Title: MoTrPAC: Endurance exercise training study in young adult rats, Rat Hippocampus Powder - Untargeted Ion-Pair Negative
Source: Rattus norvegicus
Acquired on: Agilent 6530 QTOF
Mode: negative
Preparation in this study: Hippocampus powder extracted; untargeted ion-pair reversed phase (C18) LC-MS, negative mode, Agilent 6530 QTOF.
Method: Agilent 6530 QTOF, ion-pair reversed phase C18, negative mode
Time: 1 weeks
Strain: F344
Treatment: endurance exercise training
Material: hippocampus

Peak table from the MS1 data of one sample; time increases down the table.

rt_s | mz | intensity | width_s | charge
509 | 1056.183 | 4.1e3 | 12 | -
509 | 526.028 | 3.4e3 | 16 | -
509 | 1163.104 | 3.1e3 | 3 | -
509 | 797.104 | 2.3e3 | 13 | -
509 | 738.085 | 2.2e3 | 14 | -
509 | 792.091 | 2.1e3 | 12 | -
509 | 670.093 | 2.1e3 | 12 | -
509 | 1082.135 | 1.7e3 | 10 | -
509 | 608.029 | 1.6e3 | 4 | -
509 | 529.003 | 1.5e3 | 16 | -
509 | 953.145 | 1.2e3 | 7 | -
510 | 1096.102 | 4.5e3 | 12 | 1
510 | 1079.136 | 4.3e3 | 12 | -
510 | 504.046 | 4.1e3 | 13 | -
510 | 1084.649 | 2.8e3 | 4 | -
510 | 897.114 | 2.4e3 | 11 | -
510 | 461.998 | 2.4e3 | 11 | -
510 | 1161.143 | 1.9e3 | 13 | -
510 | 707.137 | 1.6e3 | 10 | -
510 | 103.676 | 1.6e3 | 6 | -
510 | 718.108 | 1.5e3 | 11 | -
510 | 62.013 | 1.3e3 | 7 | -
510 | 64.692 | 1.2e3 | 8 | -
510 | 83.066 | 1.1e3 | 7 | -
510 | 81.989 | 1.1e3 | 8 | -
511 | 61.617 | 3.1e3 | 8 | -
511 | 1059.658 | 2.8e3 | 8 | -
511 | 60.011 | 2.7e3 | 6 | -
511 | 62.226 | 2.4e3 | 7 | -
511 | 80.624 | 2.1e3 | 7 | -
511 | 1013.163 | 2.0e3 | 9 | -
511 | 63.615 | 2.0e3 | 8 | -
511 | 100.808 | 2.0e3 | 5 | -
511 | 63.402 | 1.8e3 | 6 | -
511 | 80.445 | 1.6e3 | 6 | -
511 | 125.727 | 1.5e3 | 4 | -
511 | 124.457 | 1.5e3 | 5 | -
511 | 128.928 | 1.5e3 | 7 | -
511 | 103.609 | 1.5e3 | 7 | -
511 | 79.151 | 1.4e3 | 5 | -
511 | 61.275 | 1.3e3 | 7 | -
511 | 1054.202 | 1.3e3 | 9 | -
511 | 889.634 | 1.3e3 | 9 | -
511 | 106.381 | 1.3e3 | 6 | -
511 | 809.059 | 1.2e3 | 12 | -
511 | 76.087 | 1.0e3 | 4 | -
512 | 61.115 | 4.0e3 | 7 | -
512 | 59.880 | 3.9e3 | 7 | -
512 | 59.908 | 3.8e3 | 8 | -
512 | 61.062 | 3.5e3 | 6 | -
512 | 61.168 | 3.3e3 | 6 | -
512 | 78.961 | 3.1e3 | 9 | -
512 | 79.267 | 2.9e3 | 5 | -
512 | 60.065 | 2.6e3 | 6 | -
512 | 102.173 | 2.5e3 | 6 | -
512 | 61.221 | 2.5e3 | 7 | -
512 | 61.009 | 2.4e3 | 6 | -
512 | 81.811 | 2.3e3 | 6 | -
512 | 79.328 | 2.3e3 | 5 | -
512 | 124.245 | 2.3e3 | 5 | -
512 | 89.744 | 2.2e3 | 5 | -
512 | 102.237 | 2.0e3 | 6 | -
512 | 89.649 | 2.0e3 | 7 | -
512 | 80.506 | 1.9e3 | 7 | -
512 | 75.136 | 1.8e3 | 5 | -
512 | 81.871 | 1.8e3 | 7 | -
512 | 319.037 | 1.6e3 | 10 | -
512 | 91.700 | 1.6e3 | 7 | -
512 | 103.545 | 1.5e3 | 7 | -
512 | 100.679 | 1.5e3 | 4 | -
512 | 60.747 | 1.4e3 | 5 | -
512 | 80.743 | 1.4e3 | 5 | -
512 | 102.305 | 1.4e3 | 5 | -
512 | 126.472 | 1.4e3 | 5 | -
512 | 125.798 | 1.4e3 | 5 | -
512 | 688.625 | 1.3e3 | 7 | -
512 | 125.870 | 1.3e3 | 4 | -
512 | 89.928 | 1.3e3 | 4 | -
512 | 537.081 | 1.2e3 | 6 | -
512 | 51.375 | 1.1e3 | 5 | -
512 | 83.124 | 1.1e3 | 7 | -
512 | 463.994 | 1.1e3 | 15 | -
512 | 149.725 | 1.0e3 | 4 | -
513 | 60.116 | 3.1e3 | 7 | -
513 | 61.776 | 2.2e3 | 9 | -
513 | 885.625 | 2.2e3 | 10 | 2
513 | 79.385 | 2.1e3 | 5 | -
513 | 59.854 | 2.0e3 | 5 | -
513 | 91.889 | 1.9e3 | 5 | -
513 | 89.836 | 1.9e3 | 6 | -
513 | 91.794 | 1.8e3 | 7 | -
513 | 63.534 | 1.7e3 | 6 | -
513 | 102.107 | 1.6e3 | 6 | -
513 | 90.767 | 1.5e3 | 6 | -
513 | 51.300 | 1.3e3 | 5 | -
513 | 91.840 | 1.3e3 | 4 | -
513 | 96.970 | 1.2e3 | 11 | -
513 | 125.408 | 1.2e3 | 5 | -
513 | 61.816 | 1.1e3 | 4 | -
513 | 430.064 | 1.0e3 | 12 | -
514 | 1059.157 | 3.5e3 | 8 | 1
514 | 61.696 | 3.4e3 | 7 | -
514 | 368.039 | 3.2e3 | 14 | -
514 | 59.802 | 3.0e3 | 8 | -
514 | 62.281 | 2.3e3 | 6 | -
514 | 61.856 | 2.1e3 | 7 | -
514 | 63.294 | 2.0e3 | 9 | -
514 | 63.507 | 2.0e3 | 9 | -
514 | 63.373 | 1.8e3 | 8 | -
514 | 1057.182 | 1.7e3 | 12 | -
514 | 61.536 | 1.6e3 | 8 | -
514 | 81.931 | 1.6e3 | 7 | -
514 | 576.073 | 1.4e3 | 10 | -
514 | 1077.180 | 1.4e3 | 12 | -
514 | 60.905 | 1.3e3 | 6 | -
514 | 710.130 | 1.3e3 | 5 | -
514 | 907.608 | 1.2e3 | 11 | -
514 | 64.637 | 1.2e3 | 6 | -
514 | 443.985 | 1.2e3 | 7 | -
514 | 62.972 | 1.1e3 | 6 | -
515 | 888.632 | 4.0e3 | 10 | 2
515 | 1070.151 | 3.9e3 | 11 | 2
515 | 1160.139 | 3.7e3 | 11 | -
515 | 63.454 | 3.5e3 | 8 | -
515 | 1080.139 | 2.0e3 | 13 | -
515 | 749.040 | 1.8e3 | 11 | -
515 | 65.151 | 1.8e3 | 4 | -
515 | 64.584 | 1.6e3 | 9 | -
515 | 63.560 | 1.5e3 | 7 | -
515 | 793.045 | 1.5e3 | 11 | -
515 | 1183.123 | 1.4e3 | 13 | -
515 | 65.233 | 1.4e3 | 8 | -
515 | 83.305 | 1.4e3 | 6 | -
515 | 52.854 | 1.4e3 | 9 | -
515 | 65.395 | 1.3e3 | 9 | -
515 | 53.003 | 1.2e3 | 9 | -
515 | 538.084 | 1.2e3 | 11 | -
515 | 505.047 | 1.1e3 | 13 | -
515 | 104.990 | 1.1e3 | 6 | -
515 | 93.863 | 1.1e3 | 10 | -
516 | 606.085 | 4.7e3 | 13 | 1
516 | 899.625 | 4.0e3 | 11 | 2
516 | 1081.139 | 3.9e3 | 7 | 2
516 | 731.078 | 2.4e3 | 10 | -
516 | 896.617 | 2.4e3 | 10 | -
516 | 942.110 | 2.3e3 | 5 | -
516 | 1098.099 | 2.2e3 | 11 | 1
516 | 67.033 | 1.8e3 | 4 | -
516 | 586.048 | 1.7e3 | 14 | -
516 | 1092.629 | 1.3e3 | 12 | -
517 | 513.036 | 3.8e3 | 10 | 1
517 | 794.061 | 3.0e3 | 14 | 1
517 | 816.047 | 2.0e3 | 11 | -
517 | 608.030 | 1.9e3 | 9 | -
517 | 1118.083 | 1.8e3 | 9 | -
517 | 507.022 | 1.6e3 | 8 | -
517 | 1120.083 | 1.4e3 | 6 | -
517 | 614.045 | 1.4e3 | 9 | -
517 | 815.025 | 1.1e3 | 9 | -
518 | 532.044 | 3.8e3 | 9 | -
518 | 1163.104 | 3.5e3 | 7 | 1
518 | 516.012 | 3.3e3 | 11 | -
518 | 1106.128 | 2.8e3 | 11 | 1
518 | 915.109 | 2.6e3 | 6 | -
518 | 1182.120 | 2.4e3 | 9 | -
518 | 568.047 | 2.0e3 | 6 | -
518 | 535.019 | 1.9e3 | 12 | -
518 | 819.086 | 1.9e3 | 15 | -
518 | 822.059 | 1.6e3 | 10 | -
518 | 879.037 | 1.2e3 | 8 | -
518 | 1102.123 | 1.2e3 | 5 | -
519 | 835.058 | 2.1e3 | 11 | -
519 | 1185.088 | 2.1e3 | 6 | -
519 | 982.020 | 1.8e3 | 40 | -
519 | 937.090 | 1.6e3 | 6 | -
519 | 466.013 | 1.3e3 | 14 | -
519 | 1191.106 | 1.2e3 | 7 | -
520 | 885.057 | 3.0e3 | 11 | 1
520 | 1011.310 | 2.2e3 | 10 | 1
520 | 537.994 | 1.1e3 | 8 | -
521 | 970.032 | 1.6e3 | 8 | 1
522 | 560.257 | 2.6e3 | 7 | 1
522 | 130.945 | 1.7e3 | 14 | -
523 | 955.974 | 1.6e3 | 13 | -
523 | 617.020 | 1.1e3 | 10 | -
524 | 306.077 | 2.1e3 | 10 | -
524 | 600.988 | 1.5e3 | 11 | -
525 | 463.011 | 1.3e3 | 13 | -
525 | 875.200 | 1.0e3 | 11 | 1
526 | 506.157 | 4.6e3 | 6 | 1
526 | 853.220 | 1.7e3 | 11 | -
526 | 528.137 | 1.4e3 | 8 | -
527 | 666.319 | 1.4e3 | 12 | -
529 | 493.242 | 1.4e3 | 6 | -
533 | 115.004 | 4.2e3 | 9 | -
533 | 462.067 | 2.6e3 | 6 | -
534 | 484.048 | 1.5e3 | 8 | -
535 | 645.333 | 2.1e3 | 6 | 1
535 | 199.983 | 1.1e3 | 5 | -
538 | 577.262 | 1.4e3 | 7 | -
